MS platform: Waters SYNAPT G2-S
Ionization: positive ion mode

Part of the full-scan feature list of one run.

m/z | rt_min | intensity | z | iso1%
643.3293 | 8.72 | 3.7e3 | - | -
483.2217 | 8.72 | 3.6e3 | - | -
243.0946 | 8.72 | 3.5e3 | - | -
520.2694 | 8.72 | 2.2e3 | - | -
212.1043 | 8.81 | 1.0e4 | - | -
560.2609 | 8.81 | 1.0e4 | - | -
534.2947 | 8.81 | 9.3e3 | - | -
162.1125 | 8.81 | 9.0e3 | - | -
399.0899 | 8.81 | 9.0e3 | - | -
192.1230 | 8.81 | 8.4e3 | - | -
180.1019 | 8.81 | 7.9e3 | - | -
165.0656 | 8.81 | 7.2e3 | - | -
518.3184 | 8.81 | 6.7e3 | - | -
447.2494 | 8.81 | 6.5e3 | - | -
359.2635 | 8.81 | 5.5e3 | - | -
551.3040 | 8.81 | 5.3e3 | - | -
606.2897 | 8.81 | 4.8e3 | - | -
590.1944 | 8.81 | 4.3e3 | - | -
574.2152 | 8.81 | 3.8e3 | - | -
560.3066 | 8.81 | 3.8e3 | - | -
366.0941 | 8.81 | 3.3e3 | - | -
350.1194 | 8.81 | 3.1e3 | - | -
219.0972 | 8.81 | 2.7e3 | - | -
126.0551 | 8.81 | 2.6e3 | - | -
546.3494 | 8.81 | 2.4e3 | - | -
307.0430 | 8.87 | 1.1e4 | - | -
306.1803 | 8.87 | 9.0e3 | - | -
442.1695 | 8.87 | 9.0e3 | - | -
162.0760 | 8.87 | 8.9e3 | - | -
486.3188 | 8.87 | 7.7e3 | - | -
181.0972 | 8.87 | 7.5e3 | - | -
430.3013 | 8.87 | 7.4e3 | - | -
505.7741 | 8.87 | 5.5e3 | 2 | 67
539.2206 | 8.87 | 4.8e3 | - | -
558.2925 | 8.87 | 4.2e3 | - | -
169.0972 | 8.87 | 4.1e3 | - | -
196.0959 | 8.87 | 4.1e3 | - | -
385.1115 | 8.87 | 3.9e3 | - | -
116.0706 | 8.95 | 1.0e4 | - | -
209.0915 | 8.95 | 6.6e3 | - | -
217.1188 | 8.95 | 6.4e3 | - | -
567.3837 | 8.95 | 6.2e3 | - | -
213.0868 | 8.95 | 5.0e3 | - | -
130.0500 | 9.01 | 8.4e3 | - | -
179.0483 | 9.01 | 7.5e3 | - | -
193.0641 | 9.01 | 6.4e3 | - | -
370.1002 | 9.01 | 5.2e3 | - | -
436.0491 | 9.08 | 1.1e4 | - | -
165.0093 | 9.08 | 1.1e4 | - | -
229.0867 | 9.08 | 9.8e3 | - | -
245.1083 | 9.08 | 9.8e3 | - | -
208.9780 | 9.08 | 9.1e3 | - | -
209.0383 | 9.08 | 7.6e3 | - | -
228.0801 | 9.08 | 7.3e3 | - | -
236.0793 | 9.08 | 7.1e3 | - | -
392.0601 | 9.08 | 5.6e3 | - | -
408.0553 | 9.08 | 4.8e3 | - | -
376.0857 | 9.08 | 4.0e3 | - | -
255.0928 | 9.08 | 3.5e3 | - | -
559.3175 | 9.16 | 1.0e4 | - | -
773.3807 | 9.16 | 8.7e3 | 1 | 47
455.2827 | 9.16 | 4.5e3 | 2 | 42
136.0620 | 9.16 | 3.8e3 | - | -
497.2710 | 9.16 | 3.6e3 | - | -
312.1911 | 9.16 | 3.1e3 | - | -
832.2372 | 9.22 | 9.7e3 | - | -
731.7308 | 9.22 | 4.3e3 | - | -
310.1759 | 9.22 | 3.3e3 | - | -
823.3658 | 9.22 | 2.9e3 | - | -
752.3708 | 9.22 | 2.6e3 | - | -
774.3671 | 9.22 | 2.3e3 | - | -
639.3461 | 9.22 | 2.2e3 | - | -
355.0686 | 9.22 | 2.1e3 | - | -
298.1855 | 9.22 | 2.0e3 | - | -
733.3379 | 9.22 | 2.0e3 | - | -
268.2634 | 9.22 | 2.0e3 | - | -
230.2483 | 9.22 | 1.8e3 | - | -
100.0759 | 9.30 | 1.2e4 | - | -
256.0690 | 9.30 | 1.0e4 | - | -
235.1191 | 9.30 | 1.0e4 | - | -
833.2386 | 9.30 | 8.6e3 | - | -
834.2374 | 9.30 | 7.5e3 | 1 | 55
213.1235 | 9.30 | 6.1e3 | - | -
283.1225 | 9.30 | 5.6e3 | - | -
820.3548 | 9.30 | 4.9e3 | - | -
208.1691 | 9.30 | 4.9e3 | - | -
240.2323 | 9.30 | 4.6e3 | - | -
166.0862 | 9.30 | 4.0e3 | - | -
655.3169 | 9.30 | 3.5e3 | - | -
147.0769 | 9.30 | 3.2e3 | - | -
120.0808 | 9.30 | 2.9e3 | - | -
226.1799 | 9.30 | 2.4e3 | - | -
280.0965 | 9.30 | 2.2e3 | - | -
194.1178 | 9.30 | 1.9e3 | - | -
348.0116 | 9.37 | 1.2e4 | - | -
310.1306 | 9.37 | 5.0e3 | - | -
203.1026 | 9.37 | 4.8e3 | - | -
492.2583 | 9.37 | 4.0e3 | - | -
369.2480 | 9.37 | 2.5e3 | - | -
284.3308 | 9.37 | 2.2e3 | - | -
571.8329 | 9.37 | 2.1e3 | - | -
612.1811 | 9.37 | 1.9e3 | - | -
361.3649 | 9.37 | 1.6e3 | - | -
283.0623 | 9.45 | 6.5e3 | - | -
348.0700 | 9.45 | 5.1e3 | - | -
310.9325 | 9.51 | 8.2e3 | - | -
310.0190 | 9.57 | 1.2e4 | - | -
779.1495 | 9.57 | 3.2e3 | 1 | 77
381.2502 | 9.57 | 3.1e3 | - | -
156.0424 | 9.57 | 2.8e3 | - | -
368.0129 | 9.57 | 2.5e3 | - | -
790.3244 | 9.57 | 2.4e3 | - | -
590.1928 | 9.57 | 1.9e3 | - | -
514.5331 | 9.57 | 1.6e3 | - | -
137.0460 | 9.65 | 1.0e4 | - | -
395.2046 | 9.65 | 7.0e3 | 1 | 20
351.0672 | 9.72 | 3.9e3 | - | -
249.0034 | 9.72 | 2.8e3 | - | -
222.8235 | 9.72 | 2.7e3 | - | -
224.8213 | 9.72 | 1.6e3 | - | -
441.7895 | 9.80 | 9.8e3 | - | -
696.7828 | 9.80 | 2.2e3 | - | -
499.8305 | 9.86 | 1.1e4 | - | -
557.8746 | 9.86 | 1.1e4 | - | -
833.6981 | 9.86 | 1.0e4 | 1 | 22
597.8078 | 9.86 | 9.8e3 | - | -
319.9092 | 9.86 | 7.3e3 | - | -
637.7421 | 9.86 | 7.1e3 | - | -
363.9183 | 9.86 | 7.1e3 | - | -
539.7656 | 9.86 | 6.8e3 | - | -
697.7805 | 9.86 | 6.6e3 | - | -
459.8962 | 9.86 | 6.5e3 | - | -
515.8611 | 9.86 | 5.9e3 | - | -
403.8527 | 9.86 | 5.8e3 | - | -
735.7185 | 9.86 | 5.6e3 | - | -
599.8073 | 9.86 | 5.5e3 | - | -
795.7641 | 9.86 | 4.8e3 | - | -
559.8704 | 9.86 | 4.8e3 | - | -
639.7425 | 9.86 | 4.6e3 | - | -
265.9415 | 9.86 | 4.3e3 | - | -
820.7058 | 9.86 | 3.7e3 | - | -
791.6895 | 9.86 | 3.4e3 | - | -
751.7527 | 9.86 | 3.3e3 | - | -
584.8127 | 9.94 | 4.0e3 | - | -
822.6996 | 9.94 | 2.9e3 | - | -
834.6849 | 9.94 | 2.0e3 | - | -
767.7236 | 9.94 | 1.5e3 | - | -
825.1418 | 9.94 | 1.3e3 | - | -
566.7056 | 10.00 | 1.1e4 | - | -
388.8592 | 10.00 | 1.1e4 | - | -
414.7615 | 10.00 | 1.1e4 | - | -
808.6658 | 10.00 | 1.0e4 | - | -
468.7291 | 10.00 | 1.0e4 | - | -
764.6574 | 10.00 | 9.8e3 | - | -
316.7851 | 10.00 | 9.2e3 | - | -
512.7380 | 10.00 | 9.2e3 | - | -
550.6747 | 10.00 | 9.2e3 | - | -
722.7246 | 10.00 | 8.9e3 | - | -
626.7459 | 10.00 | 8.3e3 | - | -
648.6514 | 10.00 | 7.9e3 | - | -
192.9066 | 10.00 | 7.5e3 | - | -
670.7548 | 10.00 | 7.0e3 | - | -
528.7692 | 10.00 | 6.9e3 | - | -
568.7038 | 10.00 | 6.9e3 | - | -
845.6019 | 10.00 | 6.7e3 | - | -
724.7238 | 10.00 | 6.5e3 | - | -
768.7307 | 10.00 | 5.9e3 | - | -
776.6476 | 10.00 | 5.9e3 | - | -
747.6286 | 10.00 | 5.8e3 | - | -
430.7930 | 10.00 | 5.4e3 | - | -
552.6730 | 10.00 | 4.7e3 | - | -
756.6807 | 10.00 | 4.5e3 | - | -
627.8214 | 10.00 | 3.9e3 | - | -
796.6176 | 10.00 | 3.8e3 | - | -
710.6902 | 10.00 | 3.4e3 | - | -
246.0045 | 10.00 | 3.3e3 | - | -
571.7802 | 10.00 | 2.1e3 | - | -
454.6963 | 10.07 | 7.2e3 | - | -
590.6098 | 10.07 | 7.1e3 | - | -
704.6167 | 10.07 | 5.8e3 | - | -
592.6072 | 10.07 | 4.6e3 | - | -
688.5858 | 10.07 | 3.4e3 | - | -
510.6615 | 10.07 | 2.5e3 | - | -
344.9978 | 10.15 | 5.6e3 | - | -
204.0435 | 10.15 | 4.5e3 | - | -
102.0917 | 10.15 | 3.3e3 | - | -
754.7812 | 10.21 | 5.1e3 | 2 | 91
784.3724 | 10.29 | 9.8e3 | - | -
527.2447 | 10.29 | 5.4e3 | - | -
480.2753 | 10.29 | 3.3e3 | - | -
832.2435 | 10.29 | 3.3e3 | - | -
534.2936 | 10.29 | 2.4e3 | - | -
701.4058 | 10.29 | 1.7e3 | - | -
514.5320 | 10.29 | 1.2e3 | - | -
260.1960 | 10.35 | 5.1e3 | - | -
735.8032 | 10.35 | 3.5e3 | 1 | 62
178.1072 | 10.35 | 3.4e3 | - | -
124.0868 | 10.35 | 3.2e3 | - | -
241.1548 | 10.35 | 2.1e3 | - | -
171.1492 | 10.35 | 1.7e3 | - | -
191.1392 | 10.35 | 1.6e3 | - | -
189.0869 | 10.44 | 1.2e4 | - | -
229.1542 | 10.44 | 9.5e3 | - | -
269.9769 | 10.44 | 7.3e3 | - | -
283.1226 | 10.44 | 5.9e3 | - | -
304.1974 | 10.44 | 5.3e3 | - | -
212.8512 | 10.44 | 2.6e3 | - | -
759.2094 | 10.44 | 2.0e3 | - | -
475.2527 | 10.44 | 1.6e3 | - | -
302.1590 | 10.50 | 9.0e3 | - | -
170.0813 | 10.50 | 1.8e3 | - | -
439.1924 | 10.50 | 1.2e3 | - | -
256.0811 | 10.56 | 7.0e3 | - | -
285.0841 | 10.56 | 5.8e3 | - | -
246.1810 | 10.56 | 5.4e3 | - | -
329.0738 | 10.56 | 4.3e3 | - | -
578.3012 | 10.56 | 3.2e3 | - | -
682.3864 | 10.56 | 3.1e3 | - | -
330.0583 | 10.56 | 2.9e3 | - | -
835.2418 | 10.56 | 2.5e3 | - | -
211.0706 | 10.56 | 2.4e3 | - | -
691.3419 | 10.56 | 1.3e3 | - | -
268.0512 | 10.64 | 7.3e3 | - | -
280.0956 | 10.64 | 1.6e3 | - | -
832.2373 | 10.70 | 7.2e3 | 1 | 75
450.1255 | 10.70 | 6.9e3 | - | -
186.1061 | 10.70 | 3.7e3 | - | -
208.1698 | 10.70 | 3.0e3 | - | -
276.1180 | 10.70 | 2.2e3 | - | -
367.0643 | 10.70 | 2.1e3 | - | -
536.3155 | 10.70 | 1.2e3 | - | -
133.0612 | 10.70 | 1.1e3 | - | -
758.2183 | 10.79 | 9.5e3 | 1 | 70
144.1021 | 10.79 | 7.5e3 | - | -
462.2648 | 10.79 | 3.4e3 | - | -
279.6849 | 10.79 | 2.8e3 | - | -
429.2445 | 10.79 | 2.1e3 | - | -
665.1561 | 10.79 | 1.9e3 | - | -
118.0864 | 10.79 | 1.5e3 | - | -
627.1986 | 10.85 | 5.5e3 | 1 | 27
721.9549 | 10.93 | 9.6e3 | - | -
153.0660 | 10.93 | 2.3e3 | - | -
199.0364 | 10.99 | 1.2e4 | - | -
254.0187 | 10.99 | 1.0e4 | - | -
597.0477 | 10.99 | 7.9e3 | - | -
480.9189 | 10.99 | 5.7e3 | - | -
204.0866 | 10.99 | 3.6e3 | - | -
163.0601 | 11.05 | 1.1e4 | - | -
291.9740 | 11.05 | 1.0e4 | - | -
221.0183 | 11.05 | 8.3e3 | - | -
126.0553 | 11.05 | 3.6e3 | - | -
175.1191 | 11.05 | 3.3e3 | - | -
142.0499 | 11.13 | 1.2e4 | - | -
265.0846 | 11.13 | 1.1e4 | - | -
760.2191 | 11.13 | 8.1e3 | 1 | 41
395.0579 | 11.13 | 8.0e3 | - | -
159.0767 | 11.13 | 7.7e3 | - | -
231.0975 | 11.13 | 5.5e3 | - | -
484.2738 | 11.13 | 4.7e3 | - | -
834.2366 | 11.13 | 4.2e3 | - | -
246.1815 | 11.13 | 3.8e3 | - | -
370.2517 | 11.13 | 3.7e3 | - | -
213.1235 | 11.13 | 3.7e3 | - | -
328.1127 | 11.13 | 3.2e3 | - | -
130.0863 | 11.13 | 2.9e3 | - | -
116.0707 | 11.13 | 2.1e3 | - | -
421.1208 | 11.20 | 8.6e3 | - | -
610.1819 | 11.20 | 4.9e3 | 1 | 51
300.2021 | 11.20 | 3.6e3 | - | -
511.3210 | 11.20 | 3.4e3 | - | -
268.2639 | 11.20 | 1.8e3 | - | -
601.3304 | 11.20 | 1.7e3 | - | -
374.1559 | 11.28 | 1.1e4 | - | -
310.1751 | 11.28 | 9.1e3 | - | -
684.2000 | 11.28 | 8.1e3 | 1 | 66
186.1059 | 11.28 | 7.0e3 | - | -
332.1453 | 11.28 | 5.6e3 | - | -
230.0955 | 11.28 | 4.8e3 | - | -
407.2271 | 11.28 | 1.7e3 | - | -
629.8224 | 11.34 | 1.1e4 | - | -
288.1079 | 11.34 | 9.3e3 | - | -
274.0919 | 11.34 | 8.4e3 | - | -
309.1284 | 11.34 | 7.6e3 | - | -
818.4456 | 11.34 | 3.4e3 | - | -
331.1114 | 11.43 | 6.7e3 | - | -
615.1728 | 11.49 | 1.2e4 | - | -
267.0447 | 11.49 | 5.7e3 | - | -
684.9220 | 11.55 | 1.1e4 | - | -
716.8135 | 11.55 | 1.1e4 | - | -
226.9043 | 11.55 | 9.5e3 | - | -
650.8419 | 11.55 | 9.4e3 | - | -
200.0406 | 11.55 | 9.0e3 | - | -
732.8446 | 11.55 | 8.7e3 | - | -
414.9534 | 11.55 | 8.0e3 | - | -
493.1615 | 11.55 | 7.5e3 | - | -
687.7932 | 11.55 | 5.9e3 | - | -
332.8944 | 11.55 | 5.8e3 | - | -
780.7682 | 11.55 | 3.7e3 | - | -
245.0622 | 11.55 | 3.6e3 | - | -
798.8180 | 11.63 | 8.0e3 | - | -
401.2128 | 11.69 | 4.8e3 | - | -
408.1462 | 11.69 | 4.2e3 | - | -
365.2758 | 11.69 | 1.9e3 | - | -
314.9635 | 11.78 | 9.2e3 | - | -
110.0713 | 11.92 | 6.1e3 | - | -
261.1440 | 11.92 | 4.4e3 | - | -
398.8396 | 11.92 | 3.8e3 | - | -
452.0224 | 11.92 | 3.8e3 | - | -
156.0768 | 11.92 | 3.5e3 | - | -
264.0901 | 11.92 | 2.2e3 | - | -
320.9739 | 12.05 | 1.2e4 | - | -
273.1076 | 12.05 | 9.8e3 | - | -
246.0800 | 12.05 | 8.6e3 | - | -
225.0869 | 12.05 | 8.4e3 | - | -
120.9661 | 12.05 | 8.3e3 | - | -
208.0602 | 12.05 | 7.4e3 | - | -
471.1808 | 12.05 | 7.0e3 | - | -
453.1704 | 12.05 | 7.0e3 | - | -
291.1178 | 12.05 | 6.6e3 | - | -
333.0848 | 12.05 | 4.3e3 | - | -
240.2319 | 12.05 | 3.3e3 | - | -
297.1440 | 12.05 | 2.6e3 | - | -
186.1059 | 12.05 | 2.5e3 | - | -
804.3778 | 12.05 | 2.5e3 | - | -
845.4217 | 12.05 | 2.3e3 | - | -
825.4041 | 12.13 | 6.7e3 | - | -
242.6416 | 12.13 | 6.4e3 | - | -
685.2007 | 12.13 | 4.6e3 | - | -
686.1973 | 12.13 | 4.0e3 | - | -
847.4125 | 12.13 | 2.1e3 | - | -
844.4177 | 12.13 | 1.9e3 | - | -
365.2020 | 12.19 | 1.0e4 | - | -
188.1755 | 12.19 | 9.6e3 | - | -
100.0757 | 12.19 | 9.3e3 | - | -
760.2166 | 12.19 | 5.3e3 | - | -
680.1997 | 12.19 | 4.9e3 | - | -
255.1338 | 12.19 | 4.8e3 | - | -
740.3602 | 12.19 | 3.1e3 | - | -
330.0713 | 12.19 | 2.3e3 | - | -
831.3952 | 12.19 | 2.0e3 | - | -
471.9985 | 12.28 | 8.4e3 | - | -
748.1195 | 12.28 | 7.0e3 | - | -
834.2342 | 12.28 | 4.0e3 | - | -
813.3976 | 12.28 | 3.5e3 | - | -
208.1695 | 12.28 | 2.4e3 | - | -
805.3976 | 12.28 | 2.3e3 | - | -
175.1189 | 12.28 | 2.1e3 | - | -
807.3951 | 12.34 | 1.9e3 | - | -
116.0706 | 12.42 | 2.6e3 | - | -
129.1023 | 12.48 | 6.1e3 | - | -
374.2140 | 12.48 | 5.9e3 | - | -
759.2189 | 12.48 | 5.6e3 | - | -
346.2070 | 12.48 | 4.1e3 | - | -
814.0544 | 12.48 | 1.9e3 | - | -
673.0940 | 12.55 | 1.2e4 | - | -
280.0956 | 12.55 | 9.5e3 | - | -
615.2217 | 12.55 | 6.1e3 | - | -
679.1016 | 12.55 | 5.1e3 | - | -
790.3959 | 12.55 | 3.1e3 | - | -
479.2439 | 12.63 | 1.0e4 | - | -
343.2078 | 12.63 | 4.5e3 | - | -
342.1383 | 12.69 | 9.0e3 | - | -
144.0655 | 12.69 | 8.3e3 | - | -
127.0389 | 12.69 | 5.6e3 | - | -
301.1517 | 12.69 | 4.7e3 | - | -
695.0766 | 12.69 | 2.3e3 | - | -
246.1811 | 12.78 | 1.2e4 | - | -
303.1772 | 12.78 | 9.4e3 | - | -
601.3305 | 12.78 | 4.7e3 | - | -
397.2546 | 12.78 | 2.9e3 | - | -
273.1443 | 12.78 | 2.9e3 | - | -
210.0886 | 12.84 | 4.4e3 | - | -
529.9826 | 12.84 | 3.9e3 | - | -
112.1123 | 12.84 | 3.9e3 | - | -
802.4002 | 12.84 | 3.1e3 | 1 | 74
636.2683 | 12.84 | 2.4e3 | - | -
244.1647 | 12.84 | 2.3e3 | - | -
692.3735 | 12.92 | 1.7e3 | - | -
812.5612 | 12.98 | 2.4e3 | - | -
431.2346 | 13.05 | 1.0e4 | - | -
249.0630 | 13.05 | 7.7e3 | - | -
147.1129 | 13.05 | 5.1e3 | - | -
834.2362 | 13.05 | 3.6e3 | - | -
823.3917 | 13.05 | 3.4e3 | 1 | 82
623.3156 | 13.05 | 1.7e3 | - | -
277.1390 | 13.34 | 8.5e3 | - | -
259.1284 | 13.34 | 8.2e3 | - | -
829.3976 | 13.34 | 2.8e3 | - | -
841.4197 | 13.42 | 2.8e3 | - | -
814.4148 | 13.42 | 2.6e3 | - | -
815.4024 | 13.48 | 4.5e3 | - | -
835.5518 | 13.48 | 3.1e3 | - | -
832.2413 | 13.54 | 6.5e3 | - | -
812.3932 | 13.54 | 4.8e3 | - | -
849.4083 | 13.54 | 4.1e3 | - | -
816.3826 | 13.63 | 5.3e3 | - | -
849.6039 | 13.63 | 4.3e3 | - | -
847.7003 | 13.69 | 5.4e3 | - | -
834.2516 | 13.69 | 5.3e3 | - | -
809.8543 | 13.69 | 4.8e3 | - | -
